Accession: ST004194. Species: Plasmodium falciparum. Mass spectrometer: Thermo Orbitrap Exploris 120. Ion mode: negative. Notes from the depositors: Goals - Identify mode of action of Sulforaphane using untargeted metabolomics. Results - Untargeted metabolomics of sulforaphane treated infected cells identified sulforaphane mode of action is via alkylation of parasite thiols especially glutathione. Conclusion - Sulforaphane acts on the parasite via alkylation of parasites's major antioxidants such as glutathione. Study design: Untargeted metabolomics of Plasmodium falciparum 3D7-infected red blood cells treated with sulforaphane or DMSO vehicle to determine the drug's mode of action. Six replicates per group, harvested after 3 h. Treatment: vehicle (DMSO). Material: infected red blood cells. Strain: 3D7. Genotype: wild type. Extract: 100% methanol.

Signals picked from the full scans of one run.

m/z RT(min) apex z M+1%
356.885 13.65 7.3e4 - -
373.885 13.65 7.1e4 - -
650.777 13.66 8.5e4 - -
336.889 13.66 6.6e4 - -
462.849 13.66 6.2e4 - -
630.783 13.68 1.7e5 - -
966.662 13.68 8.7e4 - -
436.844 13.70 2.5e5 - -
544.812 13.70 1.3e5 - -
703.758 13.70 8.5e4 - -
524.815 13.70 7.8e4 - -
659.761 13.70 6.5e4 - -
495.835 13.70 6.3e4 - -
604.070 13.71 1.0e5 - -
476.837 13.71 7.9e4 - -
606.779 13.71 7.0e4 - -
450.842 13.71 6.8e4 - -
418.851 13.73 1.9e5 - -
471.833 13.73 1.4e5 - -
438.847 13.73 1.2e5 - -
648.763 13.73 8.6e4 - -
414.844 13.73 6.6e4 - -
341.866 13.73 6.3e4 - -
354.061 13.74 4.6e5 1 11
365.869 13.74 1.4e5 - -
332.883 13.74 1.2e5 - -
476.827 13.74 1.1e5 - -
312.887 13.74 1.1e5 - -
376.043 13.74 9.3e4 - -
447.830 13.74 8.0e4 - -
398.025 13.74 7.2e4 - -
272.883 13.76 4.4e5 - -
117.929 13.76 2.3e5 - -
385.865 13.76 2.1e5 - -
370.872 13.76 2.1e5 - -
192.911 13.76 2.1e5 - -
118.918 13.76 1.9e5 - -
330.880 13.76 1.1e5 - -
525.972 13.76 6.8e4 - -
172.958 13.79 3.8e5 - -
